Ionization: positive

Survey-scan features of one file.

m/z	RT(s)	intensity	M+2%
546.052	331	1.6e1	-
821.235	331	1.5e1	-
740.259	331	1.2e1	-
759.224	331	4.4e1	-
182.990	331	2.0e1	-
671.208	332	4.6e1	-
755.263	332	3.9e1	-
742.111	332	1.0e1	-
114.973	332	1.0e1	-
155.004	332	3.0e1	-
112.963	333	9.1e0	-
715.204	333	5.7e1	-
557.181	333	4.2e1	-
592.216	333	2.2e1	-
429.163	333	1.6e1	-
802.243	334	5.0e1	-
835.276	334	4.8e1	-
127.045	334	1.2e1	-
635.302	334	2.3e1	-
451.256	334	2.3e1	-
435.279	334	2.1e1	-
112.021	335	2.0e1	-
741.231	336	2.2e1	-
110.024	338	1.2e1	-
563.293	338	4.9e1	-
111.988	339	1.2e1	-
155.004	339	2.8e1	-
209.087	339	1.9e1	-
771.260	340	3.9e1	-
799.191	340	1.5e1	-
128.956	340	3.9e1	-
139.994	341	1.0e1	-
100.513	342	1.6e1	-
769.228	342	1.6e1	-
493.149	343	4.2e1	-
159.974	343	9.6e0	-
269.178	344	1.0e1	-
186.959	345	2.5e1	-
111.990	345	1.7e1	-
492.123	346	1.5e1	-
331.095	347	2.5e1	-
289.209	347	2.4e1	-
451.272	348	2.5e1	-
595.308	348	2.4e1	-
271.202	348	5.3e1	-
613.315	348	2.6e1	-
112.020	349	2.3e1	-
110.020	349	1.4e1	-
754.264	350	3.8e1	-
185.987	350	1.2e1	-
984.541	351	1.3e1	-
1310.419	351	4.3e1	-
128.958	351	3.6e1	-
115.965	351	1.2e1	-
112.022	353	2.0e1	-
329.994	353	4.4e1	-
100.509	353	1.4e1	-
155.005	354	3.7e1	-
775.222	354	3.0e1	-
233.988	354	1.6e1	-
110.024	354	1.4e1	-
832.240	355	2.1e1	-
689.222	356	3.6e1	-
341.154	356	2.8e1	-
358.152	356	2.6e1	-
527.163	356	2.1e1	-
1028.352	356	1.2e1	-
675.283	357	1.0e1	-
687.218	358	4.6e1	-
745.203	358	3.1e1	-
128.956	359	3.8e1	-
211.140	359	3.2e1	-
158.004	360	1.5e1	-
112.020	360	2.0e1	-
185.993	361	1.7e1	-
631.176	362	3.8e1	-
469.120	362	4.3e1	-
142.973	364	1.0e1	-
113.969	364	5.9e1	-
761.207	364	2.9e1	-
158.009	365	1.1e1	-
331.089	365	3.3e1	-
671.199	366	5.2e1	-
186.966	367	2.7e1	-
102.094	367	2.3e1	-
145.934	367	9.1e0	-
128.959	368	4.7e1	-
509.150	368	1.7e1	-
158.003	369	1.7e1	-
115.968	369	1.3e1	-
110.022	369	1.6e1	-
158.009	371	1.2e1	-
659.210	372	3.6e1	-
801.225	372	1.7e1	-
479.148	372	1.4e1	-
797.273	374	1.1e1	-
128.955	375	3.7e1	-
115.971	375	1.2e1	-
331.091	376	3.6e1	-
139.968	376	1.0e1	-
155.006	377	2.8e1	-
161.135	377	3.6e1	-
394.250	378	1.9e1	-
158.970	379	6.2e1	-
179.148	379	6.0e1	-
257.236	379	3.4e1	-
283.253	379	1.8e1	-
714.291	379	3.3e1	-
614.183	379	1.2e1	-
670.188	380	2.4e1	-
110.021	380	1.5e1	-
442.276	381	2.7e1	-
457.124	381	2.6e1	-
143.967	382	1.3e1	-
778.234	383	5.9e1	-
832.162	383	2.9e1	-
574.176	383	1.5e1	-
866.331	383	1.5e1	-
725.224	383	1.4e1	-
556.172	383	5.1e1	-
1579.458	383	3.7e1	-
281.234	383	3.6e1	-
1575.487	383	2.1e1	-
743.223	383	2.1e1	-
417.093	383	2.0e1	-
418.090	383	1.5e1	-
110.026	383	1.3e1	-
255.221	384	5.3e1	-
177.060	384	3.2e1	-
111.987	384	1.7e1	-
656.089	385	9.1e0	-
111.523	385	9.1e0	-
115.970	386	1.7e1	-
677.272	386	9.2e0	-
729.218	387	6.0e1	-
139.986	387	1.9e1	-
177.054	387	1.4e1	-
112.965	387	1.0e1	-
145.943	387	9.3e0	-
419.106	388	6.1e1	-
405.133	388	2.5e1	-
185.989	388	1.5e1	-
139.972	389	1.2e1	-
182.993	389	2.5e1	-
186.963	390	2.8e1	-
102.096	390	2.3e1	-
110.022	391	1.8e1	-
114.973	391	1.0e1	-
155.005	391	3.5e1	-
241.892	391	9.1e0	-
110.025	392	1.7e1	-
115.970	392	1.5e1	-
130.972	393	3.9e1	-
1007.307	393	1.0e1	-
112.020	393	3.4e1	-
128.954	394	4.0e1	-
800.300	395	3.9e1	-
801.304	395	3.7e1	-
186.967	395	2.2e1	-
567.320	396	4.8e1	-
729.367	396	2.4e1	-
765.405	396	1.2e1	-
315.242	396	4.9e1	-
729.383	396	3.2e1	-
764.416	396	2.5e1	-
111.986	396	1.7e1	-
550.325	397	2.6e1	-
185.989	397	1.5e1	-
115.967	397	1.8e1	-
169.986	398	1.7e1	-
102.097	399	2.5e1	-
100.510	399	1.5e1	-
139.969	399	1.3e1	-
128.958	400	4.8e1	-
149.956	401	9.1e0	-
111.986	402	1.8e1	-
143.967	402	1.1e1	-
186.958	403	2.2e1	-
209.132	403	1.0e1	-
169.980	404	1.3e1	-
285.180	406	3.7e1	-
1461.614	406	2.1e1	-
182.989	406	2.8e1	-
115.969	406	1.6e1	-
159.972	406	1.0e1	-
100.513	407	1.4e1	-
117.965	408	9.1e0	-
182.995	408	2.4e1	-
128.955	409	3.4e1	-
115.972	409	2.2e1	-
110.024	410	2.2e1	-
111.522	410	1.0e1	-
791.274	410	1.0e1	-
112.018	412	3.0e1	-
599.181	413	1.6e1	-
139.966	415	1.0e1	-
145.937	416	9.5e0	-
182.988	417	2.6e1	-
169.977	417	1.2e1	-
159.973	417	1.2e1	-
111.988	418	1.5e1	-
185.988	418	1.4e1	-
631.174	418	1.7e1	-
563.281	418	1.3e1	-
653.234	418	1.0e1	-
130.972	419	3.9e1	-
616.292	419	1.5e1	-
557.176	419	3.9e1	-
201.020	420	2.0e1	-
115.975	420	1.3e1	-
102.095	420	2.9e1	-
182.986	422	2.3e1	-
839.238	422	1.5e1	-
333.100	423	3.0e1	-
112.020	423	3.0e1	-
188.055	423	1.3e1	-
171.996	424	1.1e1	-
330.078	425	2.0e1	-
185.989	425	1.8e1	-
715.052	425	1.0e1	-
112.023	425	2.5e1	-
112.961	425	1.0e1	-
117.962	426	1.0e1	-
307.099	427	4.5e1	-
311.232	427	4.1e1	-
708.367	427	4.0e1	-
585.418	427	3.6e1	-
135.121	427	3.0e1	-
265.224	427	2.1e1	-
159.121	428	5.7e1	-
257.197	428	5.7e1	-
360.286	428	5.3e1	-
716.384	428	4.5e1	-
709.381	428	3.8e1	-
487.352	428	3.5e1	-
692.363	428	3.0e1	-
167.149	428	2.1e1	-
1091.512	428	2.0e1	-
150.145	428	1.7e1	-
775.299	428	1.1e1	-
177.133	428	6.1e1	-
365.138	429	6.0e1	-
365.146	429	5.1e1	-
528.169	429	3.9e1	-
374.300	430	4.7e1	-
497.154	431	6.0e1	-
307.092	431	3.4e1	-
384.173	432	2.3e1	-
267.076	432	2.2e1	-
139.992	432	1.5e1	-
420.239	433	2.1e1	-
115.973	433	1.2e1	-
142.970	433	9.6e0	-
363.169	434	9.1e0	-
616.308	434	1.1e1	-
319.992	436	1.4e1	-
241.888	436	1.1e1	-
201.011	437	2.4e1	-
113.967	437	6.0e1	-
111.525	437	1.0e1	-
139.981	438	1.3e1	-
159.967	438	1.1e1	-
102.093	440	2.2e1	-
110.019	441	2.1e1	-
201.013	443	2.8e1	-
115.971	443	1.8e1	-
331.089	443	1.7e1	-
111.522	443	1.1e1	-
110.023	444	2.0e1	-
111.988	444	1.7e1	-
185.996	445	1.5e1	-
158.008	446	1.3e1	-
182.994	447	2.1e1	-
100.512	447	1.6e1	-
128.956	449	4.6e1	-
155.002	449	3.3e1	-
283.078	449	3.1e1	-
323.090	449	4.8e1	-
111.985	449	1.7e1	-
121.101	449	9.1e0	-
112.968	450	1.1e1	-
155.005	450	3.3e1	-
112.020	451	3.3e1	-
102.095	451	2.1e1	-
171.109	452	2.6e1	-
362.304	453	4.5e1	-
685.460	453	4.4e1	-
713.420	453	3.1e1	-
481.331	453	2.5e1	-
723.404	453	2.1e1	-
722.419	453	1.7e1	-
159.121	453	5.9e1	-
376.314	453	5.1e1	-
712.401	453	4.6e1	-
135.118	453	4.1e1	-
167.149	453	3.9e1	-
508.383	453	3.6e1	-
607.470	453	3.1e1	-
123.124	453	1.1e1	-
163.121	453	1.0e1	-
995.468	453	9.1e0	-
612.297	454	5.4e1	-
128.954	454	3.2e1	-
363.303	454	1.3e1	-
779.328	454	1.2e1	-
308.096	454	2.5e1	-
151.118	454	2.2e1	-
165.131	455	5.3e1	-
125.102	455	1.3e1	-
123.120	455	1.2e1	-
112.017	456	2.8e1	-
781.349	457	9.1e0	-
391.294	458	1.6e1	-
1097.580	458	1.3e1	-
133.107	458	6.0e1	-
720.392	458	2.2e1	-
580.309	458	1.5e1	-
603.334	459	5.0e1	-
213.154	459	4.1e1	-
273.089	459	3.7e1	-
155.007	459	2.7e1	-
496.227	459	2.6e1	-
123.083	459	2.4e1	-
778.317	459	1.2e1	-
127.080	459	1.0e1	-
137.137	459	5.7e1	-
121.106	459	4.1e1	-
167.148	459	3.5e1	-
866.407	459	2.6e1	-
865.391	459	2.3e1	-
137.100	459	1.6e1	-
107.089	460	2.7e1	-
596.333	460	2.4e1	-
496.216	460	1.6e1	-
102.096	461	1.7e1	-
251.088	461	9.1e0	-
277.093	462	1.8e1	-
536.159	463	1.3e1	-
537.171	463	9.1e0	-
115.970	464	1.5e1	-
180.150	464	5.0e1	-
273.084	464	3.3e1	-
115.975	464	1.4e1	-
485.260	465	4.3e1	-
752.327	465	1.4e1	-
169.980	465	1.2e1	-
750.307	466	2.0e1	-
481.254	466	1.0e1	-
270.098	466	2.1e1	-
121.106	466	1.5e1	-
536.149	467	9.1e0	-
186.964	467	3.1e1	-
239.071	467	1.7e1	-
128.957	468	3.8e1	-
185.986	468	1.4e1	-
111.988	469	2.0e1	-
112.965	469	1.1e1	-
142.964	469	1.0e1	-
201.012	470	2.6e1	-
182.993	470	2.5e1	-
241.892	470	1.5e1	-
112.019	471	3.4e1	-
617.248	471	1.6e1	-
114.978	471	1.1e1	-
505.289	472	3.7e1	-
155.003	472	3.4e1	-
680.270	472	3.2e1	-
257.232	472	5.9e1	-
602.364	472	4.6e1	-
130.976	472	3.9e1	-
682.284	472	2.8e1	-
608.323	472	2.3e1	-
1222.541	472	1.1e1	-
111.527	472	1.0e1	-
532.302	473	3.4e1	-
112.021	473	3.3e1	-
679.277	473	2.1e1	-
273.230	473	1.9e1	-
485.300	474	2.4e1	-
184.982	474	1.1e1	-
529.286	474	1.6e1	-
161.136	474	1.1e1	-
636.246	475	3.5e1	-
602.357	475	3.1e1	-
114.975	475	9.5e0	-
547.299	475	4.4e1	-
637.238	475	2.3e1	-
185.990	475	1.5e1	-
565.315	476	2.4e1	-
128.956	477	4.4e1	-
201.018	477	2.9e1	-
682.292	477	1.3e1	-
608.334	478	2.2e1	-
551.321	478	2.0e1	-
201.014	479	2.4e1	-
130.972	479	3.8e1	-
603.356	480	1.7e1	-
547.295	481	2.8e1	-
557.179	481	1.8e1	-
487.294	481	1.1e1	-
